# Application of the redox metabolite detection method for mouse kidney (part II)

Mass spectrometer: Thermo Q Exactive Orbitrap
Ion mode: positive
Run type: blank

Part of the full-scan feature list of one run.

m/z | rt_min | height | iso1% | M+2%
614.810 | 19.76 | 3.4e4 | - | -
296.918 | 19.79 | 1.8e5 | - | -
484.895 | 19.79 | 1.5e5 | - | -
206.943 | 19.79 | 1.0e5 | - | -
450.851 | 19.79 | 6.3e4 | - | -
526.883 | 19.79 | 5.4e4 | - | -
464.882 | 19.79 | 4.9e4 | - | -
212.936 | 19.79 | 3.8e4 | - | -
226.936 | 19.81 | 1.3e5 | - | -
252.928 | 19.81 | 1.0e5 | - | -
366.868 | 19.81 | 9.8e4 | - | -
398.872 | 19.81 | 5.4e4 | - | -
508.847 | 19.81 | 4.4e4 | - | -
570.847 | 19.81 | 3.9e4 | - | -
234.917 | 19.84 | 1.3e6 | 3 | -
274.910 | 19.84 | 7.7e5 | - | -
340.882 | 19.84 | 4.0e5 | - | -
308.885 | 19.84 | 2.5e5 | - | -
374.857 | 19.84 | 1.8e5 | - | -
292.908 | 19.84 | 1.0e5 | - | -
208.938 | 19.84 | 7.8e4 | - | -
486.864 | 19.84 | 4.8e4 | - | -
652.757 | 19.84 | 4.6e4 | - | -
312.907 | 19.84 | 4.6e4 | - | -
396.848 | 19.84 | 4.5e4 | - | -
538.805 | 19.84 | 3.5e4 | - | -
113.107 | 19.86 | 6.4e5 | - | -
414.850 | 19.86 | 1.3e5 | - | -
480.821 | 19.86 | 9.6e4 | - | -
358.891 | 19.86 | 6.6e4 | - | -
240.930 | 19.86 | 4.0e4 | - | -
546.793 | 19.89 | 8.8e4 | - | -
358.879 | 19.89 | 7.3e4 | - | -
306.901 | 19.89 | 7.1e4 | - | -
129.957 | 19.89 | 5.2e4 | - | -
286.928 | 19.89 | 3.9e4 | - | -
462.819 | 19.89 | 3.9e4 | - | -
356.855 | 19.91 | 4.8e4 | - | -
572.792 | 19.91 | 3.8e4 | - | -
358.918 | 19.91 | 3.6e4 | - | -
758.220 | 19.91 | 3.4e4 | - | -
290.884 | 19.96 | 8.2e4 | - | -
384.879 | 19.96 | 6.5e4 | - | -
202.933 | 19.96 | 5.4e4 | - | -
114.091 | 19.99 | 4.4e5 | - | -
346.883 | 20.01 | 3.4e4 | - | -
74.096 | 20.04 | 2.1e6 | - | -
74.096 | 20.41 | 2.3e6 | - | -
128.953 | 20.49 | 1.9e6 | - | -
